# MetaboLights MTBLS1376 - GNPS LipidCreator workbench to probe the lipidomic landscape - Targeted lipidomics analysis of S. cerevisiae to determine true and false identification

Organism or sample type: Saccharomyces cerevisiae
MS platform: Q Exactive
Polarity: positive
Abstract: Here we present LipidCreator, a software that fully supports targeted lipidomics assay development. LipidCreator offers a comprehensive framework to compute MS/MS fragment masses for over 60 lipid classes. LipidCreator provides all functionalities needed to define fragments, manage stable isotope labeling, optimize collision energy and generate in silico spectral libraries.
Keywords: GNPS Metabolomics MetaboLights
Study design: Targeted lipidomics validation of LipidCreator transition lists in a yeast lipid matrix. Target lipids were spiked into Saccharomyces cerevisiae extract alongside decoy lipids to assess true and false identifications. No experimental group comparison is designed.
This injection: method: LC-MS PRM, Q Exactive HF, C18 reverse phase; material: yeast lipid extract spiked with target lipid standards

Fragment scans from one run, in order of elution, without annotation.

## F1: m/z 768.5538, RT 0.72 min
713.015 232
594.887 57
526.567 47
474.826 749
445.214 50
405.467 45
394.858 330
376.849 999
341.320 56
307.330 49
140.048 51
135.108 46
108.088 47
91.998 44
73.993 47
68.018 49

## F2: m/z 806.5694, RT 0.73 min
512.780 166
474.741 42
460.102 35
414.803 258
401.939 42
400.831 43
218.943 148
211.998 999
77.986 38
66.950 35

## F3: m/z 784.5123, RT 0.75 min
756.459 55
712.954 253
689.339 66
627.398 58
559.524 54
490.795 115
440.755 59
392.821 999
297.737 65
280.948 61
257.228 57

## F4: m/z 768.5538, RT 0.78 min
713.010 82
474.825 908
474.581 40
394.859 231
376.849 999
324.852 46
231.178 37
151.912 38
136.106 39
135.169 46
92.939 41
76.934 37
62.974 36

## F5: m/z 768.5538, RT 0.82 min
554.374 42
474.826 744
394.859 258
376.849 999
281.013 45
269.015 39
212.006 698
211.993 466
202.943 36
195.202 35
105.868 39
65.927 51
59.047 40

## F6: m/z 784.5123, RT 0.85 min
712.860 129
712.792 135
490.796 95
392.821 999
301.693 59
117.065 67
97.889 68

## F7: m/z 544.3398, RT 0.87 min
540.490 47
445.894 48
435.499 48
434.451 61
211.822 999
211.810 354
150.150 43
114.977 50
114.865 41
105.019 53
89.005 47

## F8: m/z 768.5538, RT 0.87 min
713.074 102
713.006 72
474.825 839
460.072 48
394.860 249
376.848 999
343.953 46
325.833 49
170.023 45
166.873 42
148.030 41
143.898 44
118.006 45
113.101 45
102.933 46
102.078 43
89.893 38

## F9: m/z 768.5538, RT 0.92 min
712.931 208
649.524 48
624.991 44
495.962 41
474.826 711
394.859 260
376.848 999
276.279 44
253.846 36
215.245 41
215.057 39
207.991 42
187.970 41
173.209 36
131.029 47
103.082 38

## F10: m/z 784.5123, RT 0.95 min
712.254 258
645.834 74
508.802 84
490.794 107
483.997 69
392.821 999
332.759 62
271.208 73
242.861 64
166.023 60
125.006 65
70.939 74
67.967 67

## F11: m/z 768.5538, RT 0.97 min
713.008 170
639.127 51
474.826 778
453.705 46
394.859 282
376.849 999
263.928 49
260.136 49
258.018 45
233.243 47
224.866 45
99.089 53

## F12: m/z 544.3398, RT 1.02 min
484.480 57
258.850 58
225.828 68
211.822 873
211.809 999
197.915 60
127.826 58
52.946 56

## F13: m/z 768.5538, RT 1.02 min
712.983 169
613.037 42
610.428 45
474.826 714
394.859 237
376.849 999
235.744 37
207.215 40
196.919 41
135.087 38
91.018 36
73.891 37
70.923 49
65.091 38
54.896 43

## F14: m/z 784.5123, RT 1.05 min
712.738 168
537.344 74
508.800 77
490.794 125
407.862 64
392.821 999
374.775 78
320.945 62
277.869 68
257.867 57
108.858 60
88.094 59
83.999 59

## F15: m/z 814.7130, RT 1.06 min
745.018 999
497.473 944
447.123 892
216.207 969
183.037 858
73.979 867

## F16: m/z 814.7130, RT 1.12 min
812.665 95
736.768 80
659.161 78
620.957 80
327.844 78
211.750 999
99.090 77
98.088 78
81.063 77

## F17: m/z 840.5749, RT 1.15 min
641.043 53
613.885 49
463.346 50
427.699 57
344.410 47
320.897 51
315.728 45
311.861 49
212.005 141
211.996 333
211.986 478
211.977 348
211.965 203
211.950 999
211.924 52
201.148 47
190.220 43
81.913 50

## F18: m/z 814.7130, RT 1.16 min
616.061 290
579.018 258
571.515 260
467.877 267
247.906 294
211.750 999
197.000 293
127.147 272
107.970 243
70.904 295
66.974 228

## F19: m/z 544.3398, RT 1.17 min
353.303 52
230.076 51
212.017 57
212.006 196
211.996 425
211.987 465
211.977 384
211.965 378
211.950 999
211.925 57
191.030 52
77.903 48

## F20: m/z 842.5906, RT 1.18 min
558.978 41
506.959 37
340.279 43
212.010 48
212.000 147
211.991 246
211.982 256
211.973 221
211.962 207
211.949 999
65.933 38

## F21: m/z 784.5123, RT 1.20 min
712.874 55
294.938 392
196.961 999
177.112 82
133.086 153
98.985 32
89.060 108

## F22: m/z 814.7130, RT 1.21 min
677.969 899
574.448 858
572.066 746
518.251 999
381.733 852
216.222 925
207.249 837
189.079 770
182.948 774
163.875 914
88.869 741
67.989 841

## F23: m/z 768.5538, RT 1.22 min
727.383 44
689.256 46
682.811 42
582.588 47
390.738 45
214.250 40
213.169 43
212.008 50
211.999 181
211.990 252
211.981 264
211.972 227
211.962 236
211.948 999
171.805 37
98.933 36
83.089 38
65.937 47

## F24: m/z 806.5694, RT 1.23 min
715.430 45
712.689 88
712.629 64
681.492 46
432.811 47
316.922 61
219.956 42
218.943 999
168.117 42
161.814 41
135.064 45
120.966 221
84.907 44

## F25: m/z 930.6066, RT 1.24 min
715.389 51
538.805 62
481.035 49
445.840 49
294.675 59
250.963 65
222.076 47
212.004 100
211.995 259
211.986 299
211.977 291
211.967 252
211.955 999
211.940 394
211.930 71
138.050 54
129.160 51

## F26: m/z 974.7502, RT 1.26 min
779.664 68
571.660 69
533.466 73
477.772 66
473.804 67
224.115 59
212.002 106
211.993 347
211.984 397
211.975 374
211.965 464
211.955 835
211.940 999
129.153 66
125.836 69
82.069 64

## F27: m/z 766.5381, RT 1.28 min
634.715 47
466.727 57
325.894 48
300.374 53
230.854 40
212.007 103
211.998 214
211.989 263
211.980 300
211.971 290
211.960 374
211.946 999
163.124 42
149.186 48
108.133 48
68.907 46

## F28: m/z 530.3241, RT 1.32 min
424.163 60
213.836 54
212.011 106
212.001 232
211.992 364
211.983 380
211.973 348
211.962 470
211.947 999
205.848 49
148.883 49
95.065 54
64.908 60

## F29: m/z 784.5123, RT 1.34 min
712.021 48
294.938 428
196.961 999
177.112 87
133.086 150
98.985 32
89.060 97

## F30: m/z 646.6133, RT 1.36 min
367.731 39
212.007 64
211.997 152
211.988 203
211.980 236
211.970 195
211.947 999
183.875 52
76.974 37

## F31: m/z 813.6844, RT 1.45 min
484.092 68
363.146 56
349.179 54
331.870 55
329.985 59
263.810 56
212.010 86
211.996 233
211.986 610
211.976 654
211.964 331
211.949 999
211.931 296
65.997 53

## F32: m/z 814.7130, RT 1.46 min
357.338 935
217.031 919
186.026 934
81.041 840
71.066 999

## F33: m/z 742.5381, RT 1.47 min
211.992 836
211.982 999
211.967 381
211.949 843
188.899 67
145.896 62
120.085 62
77.926 68

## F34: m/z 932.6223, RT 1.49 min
863.948 68
769.868 71
727.476 65
638.908 66
492.804 82
492.759 69
406.045 69
274.816 63
264.178 59
237.006 63
212.001 311
211.987 999
211.976 999
211.957 458
211.936 403
187.194 85
161.959 62
155.009 54

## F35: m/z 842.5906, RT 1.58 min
567.479 61
354.201 57
280.189 54
211.990 544
211.977 999
68.948 56
65.985 72

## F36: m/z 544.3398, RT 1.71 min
384.366 47
367.138 47
328.696 44
226.045 48
211.811 225
211.798 999
134.858 37
130.159 66
124.983 40
106.985 41
92.903 44

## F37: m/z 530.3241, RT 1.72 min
485.346 109
468.375 33
456.468 32
432.280 37
371.001 31
359.206 223
211.982 999
196.164 33
186.996 32
148.139 36
133.086 36
119.086 32
116.071 154
95.973 34
60.899 35
60.017 29

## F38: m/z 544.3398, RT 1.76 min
533.803 54
455.924 54
445.978 57
379.255 58
338.132 72
282.328 48
264.978 55
211.809 620
211.796 999
194.106 54
75.004 48
71.102 56
66.013 58
65.953 41
50.908 57

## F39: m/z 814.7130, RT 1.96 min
679.757 894
561.379 999
462.523 809
451.898 858
335.866 782
324.735 833
304.787 818
186.959 741
185.220 827
178.139 744
92.981 890
90.965 725
74.086 743
60.009 709

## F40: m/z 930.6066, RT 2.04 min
656.903 62
645.557 60
536.436 64
411.699 53
262.847 57
211.986 436
211.973 999
185.170 55
181.939 51
99.019 50
89.896 64
66.026 57
66.019 52
66.016 55
65.900 56

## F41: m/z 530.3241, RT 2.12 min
485.345 66
359.207 129
356.694 56
317.706 53
302.125 62
294.966 60
215.872 65
211.987 999
211.974 559
206.821 52
133.086 95
122.158 51
82.952 56
73.029 98
65.950 67

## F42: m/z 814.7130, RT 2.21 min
789.668 55
426.076 59
211.980 999
211.967 504
176.175 48
151.151 51
60.898 65

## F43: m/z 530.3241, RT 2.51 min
485.347 152
359.207 83
339.340 36
268.946 37
211.979 999
146.943 34
133.086 46
60.988 31
60.886 35

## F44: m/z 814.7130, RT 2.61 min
764.104 58
672.104 55
420.674 57
337.674 55
227.258 46
211.977 999
211.965 691
211.941 277
211.910 57
158.994 47
119.850 53
66.069 50

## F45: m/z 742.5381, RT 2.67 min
465.358 481
250.053 55
211.980 999
211.967 645
81.869 66
81.103 48

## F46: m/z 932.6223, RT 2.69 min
779.502 62
592.211 65
586.442 57
407.929 69
300.949 63
211.980 801
211.968 999
188.085 63
138.053 62
79.997 68
78.988 58
67.003 58
66.075 58
66.064 65

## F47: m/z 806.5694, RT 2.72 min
661.869 37
512.777 38
332.373 36
309.240 37
218.943 148
211.974 999
100.029 35
66.090 43
66.067 35
60.985 42
58.061 30

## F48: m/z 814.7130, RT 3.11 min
565.182 996
364.217 999
205.181 950
183.177 851
160.919 891
130.083 878
81.010 988

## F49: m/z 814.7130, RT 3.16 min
691.777 910
638.157 879
519.276 957
476.099 850
297.324 936
278.015 999
236.906 797
144.979 952
141.101 841
141.009 867
128.876 921
58.081 923

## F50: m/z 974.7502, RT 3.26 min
967.888 44
919.012 45
678.701 56
622.628 54
540.488 50
484.782 56
440.746 51
324.369 42
321.176 45
211.974 999
211.962 269
102.910 43

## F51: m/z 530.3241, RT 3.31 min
485.348 84
459.248 247
359.206 242
294.325 42
255.849 43
211.977 999
211.964 307
192.003 87
168.956 44
152.091 41

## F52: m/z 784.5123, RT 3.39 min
744.750 47
490.793 46
392.821 402
345.178 47
336.045 42
211.973 999
211.960 280
184.120 45

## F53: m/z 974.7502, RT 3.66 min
708.101 56
622.131 53
543.452 53
215.164 49
211.971 999
211.959 653
211.930 269
207.850 52
107.093 49
106.940 46

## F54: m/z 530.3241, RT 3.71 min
530.321 73
485.346 58
397.291 48
359.206 118
216.027 49
211.986 221
211.973 999
211.962 474
211.940 363
211.915 68
142.832 52
85.019 46
83.068 53
81.890 52
80.072 44
72.081 240

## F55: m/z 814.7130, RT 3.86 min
289.798 999
210.057 874
153.103 988
136.005 919
121.880 888
101.887 938
89.121 895

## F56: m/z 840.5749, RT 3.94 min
801.731 60
675.629 60
589.858 58
556.476 55
484.255 61
483.281 59
301.745 63
300.715 58
228.151 61
211.977 476
211.966 999
211.954 386
211.934 584
211.913 116
211.895 57
146.001 52
94.989 55
82.992 49
59.028 56

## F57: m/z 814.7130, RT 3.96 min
359.432 906
329.063 959
318.337 910
303.840 802
300.970 999
247.171 876
236.888 789
125.048 745
108.863 818

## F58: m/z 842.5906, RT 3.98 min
731.887 49
597.483 62
332.842 61
321.365 53
314.206 50
291.196 55
211.975 584
211.963 999
211.946 332
211.925 327
211.900 59
197.769 53
97.019 45

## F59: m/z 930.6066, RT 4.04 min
596.909 63
576.491 60
211.989 114
211.975 495
211.964 999
211.952 443
211.934 714
211.914 315
211.896 75
81.032 56
71.875 62
68.895 66
65.887 59

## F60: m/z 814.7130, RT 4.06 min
553.067 857
543.656 796
527.224 991
350.746 912
287.162 999
251.906 862
208.844 951
127.928 844
63.072 966
